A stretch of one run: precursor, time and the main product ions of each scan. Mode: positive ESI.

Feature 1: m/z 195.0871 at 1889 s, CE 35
M/Z;Rel. Int.
89.019;10
110.033;2
133.052;11
138.048;100
151.064;8
154.099;2
163.043;3
177.014;11

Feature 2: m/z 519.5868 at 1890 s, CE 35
M/Z;Rel. Int.
271.013;18
281.159;12
415.280;7
424.839;16
455.157;30
459.984;17
474.115;6
475.845;32
477.869;13
478.823;70
483.004;13
490.041;29
491.447;30
493.062;15
495.749;16
501.004;100
503.052;23
504.819;16
510.409;33

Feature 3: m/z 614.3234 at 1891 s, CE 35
M/Z;Rel. Int.
288.241;44
290.203;62
554.909;30
558.210;47
562.102;22
567.938;70
570.625;18
572.936;90
590.069;31
592.193;100
593.041;95
595.607;88
596.720;48
599.711;62

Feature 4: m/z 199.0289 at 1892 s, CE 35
M/Z;Rel. Int.
69.000;19
71.053;6
72.002;7
79.055;9
81.041;24
82.980;35
86.067;8
92.981;14
94.992;15
96.956;42
100.048;12
106.937;16
109.148;5
110.964;23
114.021;12
121.076;20
125.097;8
128.018;13
156.181;6
157.915;100
180.172;6
181.107;11

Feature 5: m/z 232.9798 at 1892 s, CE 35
M/Z;Rel. Int.
176.972;2
191.895;100
194.847;3
209.929;13
215.109;3
217.970;17

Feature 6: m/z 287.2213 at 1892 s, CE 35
M/Z;Rel. Int.
123.090;8
149.007;5
160.865;4
174.983;9
187.053;15
199.155;22
203.105;5
217.199;8
222.863;9
225.053;36
241.072;13
242.177;4
243.909;5
245.845;100
246.992;6
251.265;5
254.946;9
258.957;7
263.835;10
269.111;70
270.080;15
271.267;4

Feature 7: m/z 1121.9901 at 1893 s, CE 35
M/Z;Rel. Int.
443.193;3
555.259;3
646.123;5
653.399;3
678.130;2
679.477;3
687.127;2
746.150;4
766.741;4
778.078;16
779.403;4
790.189;7
826.193;3
858.309;3
878.016;38
890.097;19
970.218;3
971.427;5
990.108;100
991.285;20

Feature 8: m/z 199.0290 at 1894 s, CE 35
M/Z;Rel. Int.
68.901;14
72.040;10
79.039;7
81.007;19
82.892;34
85.070;5
86.070;7
92.991;12
95.123;18
96.988;33
100.068;12
107.065;16
111.009;26
114.042;11
121.046;17
125.061;5
128.152;13
156.181;4
157.912;100
163.009;6
180.151;6
181.110;9

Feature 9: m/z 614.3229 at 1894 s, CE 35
M/Z;Rel. Int.
264.055;5
439.033;6
469.411;10
499.296;11
548.036;4
559.987;3
568.169;11
572.884;100
577.765;3
578.800;30
579.547;5
584.110;11
595.948;28
596.748;11

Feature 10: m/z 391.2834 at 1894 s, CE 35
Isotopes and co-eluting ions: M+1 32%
M/Z;Rel. Int.
120.851;3
148.944;100
149.981;46
167.012;11
168.034;20
191.136;4
259.928;6
261.017;7
261.859;4
278.997;22
279.953;27
282.285;3
328.842;5
346.234;4
348.226;2
350.796;19
353.262;3
355.941;2
369.062;3
375.292;11

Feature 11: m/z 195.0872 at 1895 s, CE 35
M/Z;Rel. Int.
89.009;14
107.043;2
109.992;3
133.087;13
137.986;100
151.101;8
154.006;4
163.082;3
166.935;2
177.026;12

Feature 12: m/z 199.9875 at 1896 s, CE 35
M/Z;Rel. Int.
158.885;100

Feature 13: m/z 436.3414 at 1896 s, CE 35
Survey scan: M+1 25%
M/Z;Rel. Int.
279.184;4
391.171;100
395.059;8
417.671;7
418.800;3

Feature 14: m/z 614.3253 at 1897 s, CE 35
M/Z;Rel. Int.
258.242;11
336.027;9
357.292;11
407.004;8
508.377;8
510.703;16
515.201;13
539.811;26
548.416;9
555.339;9
557.941;6
567.788;9
570.957;15
572.937;32
575.572;5
576.675;37
583.739;12
586.508;20
596.030;100
597.071;9
598.232;17

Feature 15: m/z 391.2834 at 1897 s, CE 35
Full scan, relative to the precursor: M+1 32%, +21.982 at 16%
M/Z;Rel. Int.
148.938;100
150.021;44
166.871;21
167.999;5
261.813;4
271.297;5
273.276;5
274.117;5
278.972;6
280.020;20
293.926;3
302.970;9
310.277;4
340.841;4
347.339;4
350.867;2
363.985;3
373.887;25
381.138;3

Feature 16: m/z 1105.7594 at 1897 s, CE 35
M/Z;Rel. Int.
1059.664;100
1061.899;92

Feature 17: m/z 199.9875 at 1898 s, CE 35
M/Z;Rel. Int.
158.893;100

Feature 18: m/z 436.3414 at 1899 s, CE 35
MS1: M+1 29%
M/Z;Rel. Int.
279.126;3
390.460;14
391.091;100
391.845;3
394.903;3
418.050;5
419.117;3

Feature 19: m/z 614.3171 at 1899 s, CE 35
M/Z;Rel. Int.
298.935;11
387.368;29
388.100;12
413.350;22
456.412;32
470.287;32
515.707;19
555.236;16
568.033;14
570.560;43
572.733;14
577.651;10
586.097;36
586.862;16
591.073;26
595.741;100
597.473;42

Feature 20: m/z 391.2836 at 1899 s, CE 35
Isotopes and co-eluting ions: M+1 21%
M/Z;Rel. Int.
114.075;4
122.131;4
149.069;100
150.072;47
151.135;4
166.966;26
168.008;20
185.842;7
219.909;5
261.819;16
280.024;22
286.032;3
303.008;13
310.129;4
347.048;6
347.657;4
351.134;18
364.046;7
365.264;13
368.989;4
374.301;34
376.794;5

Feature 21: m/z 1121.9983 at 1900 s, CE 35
M/Z;Rel. Int.
567.201;5
666.156;2
675.033;3
766.204;11
777.985;14
858.317;3
877.925;21
878.595;2
879.407;4
890.182;36
891.387;7
970.003;4
989.670;15
990.286;100
991.338;21
996.637;3
1103.580;7

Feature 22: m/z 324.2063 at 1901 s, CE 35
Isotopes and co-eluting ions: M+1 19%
M/Z;Rel. Int.
212.098;3
268.166;100

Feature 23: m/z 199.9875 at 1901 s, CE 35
M/Z;Rel. Int.
158.854;100

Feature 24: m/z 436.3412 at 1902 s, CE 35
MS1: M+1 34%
M/Z;Rel. Int.
278.929;3
332.080;4
390.437;14
391.092;100
394.853;7
413.994;2
417.951;7
419.160;4
422.983;3

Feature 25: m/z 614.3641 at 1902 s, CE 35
M/Z;Rel. Int.
500.318;15
519.404;18
556.813;12
567.973;40
570.749;6
574.105;28
575.003;19
577.765;57
585.459;7
590.632;25
593.811;24
595.852;100
596.992;46

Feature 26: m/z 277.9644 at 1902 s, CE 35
M/Z;Rel. Int.
219.135;4
231.133;5
232.929;3
234.214;3
235.167;100
236.133;18
236.975;56
249.965;7
254.865;2
259.031;5
260.061;18

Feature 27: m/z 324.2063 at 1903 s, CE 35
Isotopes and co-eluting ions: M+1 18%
M/Z;Rel. Int.
212.148;3
268.182;100

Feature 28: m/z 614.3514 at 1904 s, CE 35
M/Z;Rel. Int.
358.073;9
388.317;21
417.200;14
476.256;23
509.838;35
551.621;9
554.843;41
560.206;8
567.463;15
568.900;10
570.191;24
571.233;91
572.648;63
573.277;13
584.008;31
596.427;85
597.122;31
599.465;100

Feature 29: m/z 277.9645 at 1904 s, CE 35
M/Z;Rel. Int.
189.835;2
221.077;3
233.152;3
235.180;100
236.224;47
236.993;54
246.758;4
248.804;5
250.089;5
259.884;31
261.113;2

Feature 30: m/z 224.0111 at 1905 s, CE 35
M/Z;Rel. Int.
152.127;8
153.062;12
165.019;8
168.058;3
176.939;4
180.156;3
182.982;100
200.975;5
205.190;6
206.199;7
206.993;33
207.998;13
209.102;2

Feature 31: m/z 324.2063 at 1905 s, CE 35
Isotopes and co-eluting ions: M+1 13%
M/Z;Rel. Int.
212.162;3
268.153;100

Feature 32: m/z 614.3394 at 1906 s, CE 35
M/Z;Rel. Int.
309.045;11
373.075;27
417.261;6
507.864;5
557.625;27
561.720;21
567.734;24
571.637;16
572.803;8
575.797;13
577.743;18
582.268;26
594.193;7
596.018;100
596.856;6
606.236;20
611.577;19

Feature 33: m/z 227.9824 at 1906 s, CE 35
M/Z;Rel. Int.
186.860;100
210.002;2

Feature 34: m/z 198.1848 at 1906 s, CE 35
M/Z;Rel. Int.
67.023;19
68.994;55
72.107;18
78.960;20
80.944;65
82.965;98
86.054;22
92.953;40
95.079;47
97.017;100
99.995;40
106.978;47
111.068;38
114.033;34
120.969;46
125.099;17
128.132;26
135.037;14
142.124;11
157.036;54
163.126;13
180.089;39

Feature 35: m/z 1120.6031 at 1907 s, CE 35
M/Z;Rel. Int.
989.839;100
1085.642;38
1092.899;17
1093.795;12

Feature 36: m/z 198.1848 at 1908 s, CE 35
M/Z;Rel. Int.
66.949;18
68.960;39
70.991;14
72.083;16
78.963;19
80.979;53
82.938;93
86.041;16
93.083;38
95.039;36
96.960;100
100.084;36
107.027;59
111.053;30
114.081;30
121.097;39
125.097;25
128.032;25
135.122;12
156.939;54
163.051;15
180.060;16

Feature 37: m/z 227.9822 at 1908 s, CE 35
M/Z;Rel. Int.
186.947;100

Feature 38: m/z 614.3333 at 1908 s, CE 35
M/Z;Rel. Int.
404.980;16
434.025;21
464.251;35
497.860;11
501.851;18
534.513;100
551.008;28
556.192;16
557.799;16
567.691;51
568.615;26
569.434;73
570.698;14
572.948;23
577.942;11
588.287;14
590.342;53
593.923;16
595.496;51
597.303;23
601.049;31
608.263;62

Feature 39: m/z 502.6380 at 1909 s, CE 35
M/Z;Rel. Int.
148.874;15
323.238;26
333.139;32
344.141;43
359.289;26
381.181;66
396.725;36
406.807;17
418.060;19
429.220;73
438.040;24
443.392;22
456.081;47
458.932;29
460.976;85
466.046;21
478.765;15
479.654;18
484.187;77
485.008;100
489.789;17
493.116;43

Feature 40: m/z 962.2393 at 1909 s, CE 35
M/Z;Rel. Int.
881.752;31
888.632;25
906.023;100
915.858;57
918.055;67
947.602;38

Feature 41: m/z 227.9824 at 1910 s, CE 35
M/Z;Rel. Int.
186.859;100
209.829;4

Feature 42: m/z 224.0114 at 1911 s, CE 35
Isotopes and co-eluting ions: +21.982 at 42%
M/Z;Rel. Int.
116.892;3
121.080;2
152.039;9
153.018;8
164.959;3
177.123;4
178.017;4
180.027;2
182.978;100
195.012;3
196.145;4
200.886;6
204.933;11
205.978;5
207.088;25
208.152;11
209.017;5

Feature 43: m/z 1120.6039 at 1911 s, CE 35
M/Z;Rel. Int.
890.321;30
990.050;100

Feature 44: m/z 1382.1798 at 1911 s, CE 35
M/Z;Rel. Int.
1306.327;100

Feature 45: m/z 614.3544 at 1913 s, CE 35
M/Z;Rel. Int.
248.186;31
469.366;16
496.706;24
517.871;57
552.308;49
560.978;20
567.685;75
570.722;81
572.991;85
595.842;73
596.842;100
597.805;23
609.199;88

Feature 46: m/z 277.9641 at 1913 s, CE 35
M/Z;Rel. Int.
164.091;3
217.104;3
232.020;3
235.109;100
236.144;11
237.001;41
243.207;2
254.904;4
259.311;9
260.128;6
261.126;6

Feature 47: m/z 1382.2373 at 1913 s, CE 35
M/Z;Rel. Int.
1312.102;100
1345.963;30

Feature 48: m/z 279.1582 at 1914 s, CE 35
M/Z;Rel. Int.
148.932;36
166.966;38
201.131;4
204.943;100
219.253;4
225.000;4
233.181;5
234.928;3
236.008;3
237.029;9
237.982;26
261.187;20

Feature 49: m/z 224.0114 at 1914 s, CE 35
M/Z;Rel. Int.
149.034;3
151.965;4
153.168;10
165.099;4
167.131;3
173.826;3
177.912;3
183.003;100
196.150;6
201.042;3
205.163;8
206.056;15
207.183;31
207.976;10
208.989;3

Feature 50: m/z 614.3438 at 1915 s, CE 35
M/Z;Rel. Int.
500.015;9
513.574;13
540.136;8
551.188;9
558.010;8
568.043;49
570.731;22
572.243;5
577.967;8
589.338;6
590.856;7
594.613;17
596.012;100
596.945;47
609.538;60

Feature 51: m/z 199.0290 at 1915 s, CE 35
M/Z;Rel. Int.
66.972;5
69.004;16
72.020;5
78.946;6
81.099;12
83.006;26
85.990;8
92.964;16
95.048;15
97.055;29
100.011;11
106.949;18
111.081;17
114.057;10
121.050;14
125.095;6
128.023;9
135.101;7
157.891;100
163.115;5
180.194;5
181.117;7

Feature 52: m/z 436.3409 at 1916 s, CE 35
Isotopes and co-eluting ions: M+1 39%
M/Z;Rel. Int.
148.943;3
150.152;6
176.919;4
180.833;2
263.861;2
283.233;3
378.915;13
379.760;4
391.003;54
392.041;100
392.905;8
396.073;17
410.252;3
420.431;5
427.720;4
428.980;6

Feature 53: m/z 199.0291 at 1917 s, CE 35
M/Z;Rel. Int.
67.070;5
69.014;13
79.053;6
81.057;12
82.982;30
93.091;9
94.943;15
96.068;4
97.043;23
100.084;7
107.016;15
109.001;6
110.975;16
114.032;7
120.959;15
124.995;5
128.132;8
135.176;4
156.119;4
157.900;100
180.103;7
181.088;5

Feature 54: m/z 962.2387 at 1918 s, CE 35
M/Z;Rel. Int.
462.940;46
715.626;38
872.350;42
889.790;27
915.942;100
943.608;51

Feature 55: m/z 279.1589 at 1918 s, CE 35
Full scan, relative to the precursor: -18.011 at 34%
M/Z;Rel. Int.
132.872;4
149.035;55
166.992;48
177.118;2
201.128;7
201.947;2
204.894;100
221.123;3
223.183;6
233.045;9
235.045;2
236.851;2
237.800;20
243.100;2
252.012;2
261.211;20

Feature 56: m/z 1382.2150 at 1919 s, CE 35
M/Z;Rel. Int.
1291.291;100
1364.702;41

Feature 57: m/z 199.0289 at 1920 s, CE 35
M/Z;Rel. Int.
67.048;6
68.922;14
72.016;5
78.980;7
80.918;11
82.934;27
84.060;5
86.078;5
93.051;14
95.042;18
97.010;28
100.027;7
107.026;14
110.987;20
114.033;8
121.042;15
125.145;6
128.125;7
157.955;100
163.131;5
180.156;6
181.132;10

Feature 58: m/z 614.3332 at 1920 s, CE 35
M/Z;Rel. Int.
497.498;9
526.002;27
534.826;20
540.686;7
542.461;31
567.785;43
568.476;18
572.643;22
594.964;24
595.802;35
596.999;100
598.543;85
606.051;33
609.528;59

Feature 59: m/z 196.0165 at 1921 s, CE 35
M/Z;Rel. Int.
110.044;5
137.990;100
139.135;10
151.173;4
152.082;5
154.900;55
172.874;2
177.189;3
177.989;6
184.180;2

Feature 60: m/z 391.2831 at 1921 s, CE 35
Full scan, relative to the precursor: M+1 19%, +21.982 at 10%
M/Z;Rel. Int.
148.978;100
150.006;56
167.877;8
226.855;2
237.082;3
247.242;10
260.097;6
260.999;9
278.901;16
279.763;17
302.778;2
332.222;5
342.698;5
346.296;16
347.303;3
350.705;10
356.998;6
374.089;34
375.164;28
377.005;3

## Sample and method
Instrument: LTQ-FT (Thermo Fisher Scientific)
Sample: blank injection
Dataset: LC-MS analysis of parsley
Accession: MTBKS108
